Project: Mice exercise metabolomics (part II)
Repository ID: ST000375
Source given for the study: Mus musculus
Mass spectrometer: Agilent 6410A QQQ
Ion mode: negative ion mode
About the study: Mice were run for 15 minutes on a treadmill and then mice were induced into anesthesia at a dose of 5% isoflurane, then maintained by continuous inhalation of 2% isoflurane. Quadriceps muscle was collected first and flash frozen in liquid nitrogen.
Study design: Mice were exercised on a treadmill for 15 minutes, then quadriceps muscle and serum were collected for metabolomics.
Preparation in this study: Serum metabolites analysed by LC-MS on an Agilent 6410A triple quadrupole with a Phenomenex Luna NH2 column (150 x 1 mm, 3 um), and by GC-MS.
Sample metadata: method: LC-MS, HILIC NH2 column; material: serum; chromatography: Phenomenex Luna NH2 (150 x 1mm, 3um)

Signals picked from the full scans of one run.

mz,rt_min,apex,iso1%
195.038,0.19,9.3e2,-
232.998,0.26,8.8e2,-
331.107,0.26,8.1e2,-
209.071,0.29,1.4e3,-
330.085,0.29,8.6e2,-
199.170,0.31,1.3e3,-
241.219,0.36,1.0e3,-
327.019,0.36,9.0e2,-
250.041,0.36,8.9e2,-
280.984,0.38,8.5e2,-
144.069,0.39,8.6e2,-
180.994,0.39,8.3e2,-
146.029,0.41,8.5e2,-
261.133,0.43,9.0e2,-
199.172,0.48,1.7e3,-
233.001,0.48,9.2e2,-
331.104,0.48,9.1e2,-
330.977,0.51,9.5e2,-
234.925,0.53,1.2e3,-
173.959,0.53,9.1e2,-
258.921,0.54,2.4e3,-
141.019,0.56,1.1e3,-
194.906,0.58,1.6e3,-
418.079,0.58,8.4e2,-
271.089,0.59,1.4e3,-
232.998,0.61,8.0e2,-
209.937,0.63,1.1e3,-
195.039,0.66,8.0e2,-
211.069,0.66,8.0e2,-
280.987,0.69,8.3e2,-
199.174,0.76,1.3e3,-
235.184,0.76,1.2e3,-
250.042,0.76,1.1e3,-
256.239,0.78,1.7e3,-
234.928,0.79,1.3e3,-
174.960,0.81,8.7e2,-
288.070,0.83,8.3e2,-
234.923,0.84,1.2e3,-
250.044,0.84,1.0e3,-
230.988,0.86,1.2e3,-
275.109,0.86,1.0e3,-
341.034,0.86,9.7e2,-
265.149,0.86,8.8e2,-
287.913,0.88,1.1e3,-
209.935,0.96,1.1e3,-
174.957,0.96,8.3e2,-
1031.979,0.96,8.3e2,-
227.204,1.03,1.4e3,-
209.938,1.04,1.2e3,-
329.096,1.06,1.1e3,-
211.065,1.06,9.3e2,-
195.036,1.06,9.0e2,-
271.160,1.13,9.3e2,-
334.150,1.13,8.1e2,-
327.022,1.14,1.0e3,-
248.045,1.16,2.4e3,-
256.238,1.16,1.8e3,-
225.082,1.18,1.1e3,-
365.034,1.19,8.4e2,-
326.034,1.21,1.1e3,-
276.056,1.23,8.8e2,-
177.041,1.24,1.3e3,-
284.268,1.24,1.2e3,-
330.920,1.26,1.5e3,-
230.986,1.26,1.1e3,-
280.987,1.29,8.1e2,-
209.069,1.31,1.5e3,-
160.842,1.33,1.2e3,-
233.926,1.33,1.1e3,-
331.099,1.33,9.7e2,-
332.917,1.34,9.8e2,-
330.978,1.36,8.8e2,-
121.032,1.39,1.3e3,-
330.083,1.39,1.0e3,-
276.050,1.41,9.5e2,-
341.039,1.41,8.1e2,-
199.172,1.43,1.2e3,-
232.999,1.43,1.0e3,-
250.042,1.44,1.1e3,-
241.219,1.44,9.7e2,-
136.891,1.46,9.7e2,-
272.885,1.48,9.3e2,-
880.021,1.48,8.3e2,-
314.908,1.49,8.8e2,-
250.982,1.49,8.1e2,-
174.960,1.51,8.5e2,-
388.821,1.56,8.5e2,-
227.203,1.59,1.3e3,-
418.080,1.59,8.5e2,-
286.107,1.59,8.2e2,-
627.563,1.59,8.0e2,-
571.500,1.61,1.6e3,35
230.990,1.61,9.8e2,-
599.532,1.63,2.1e3,51
621.324,1.63,8.1e2,-
426.360,1.64,1.6e3,37
209.072,1.64,1.4e3,-
402.316,1.64,9.7e2,-
180.990,1.64,8.4e2,-
393.276,1.66,1.3e3,-
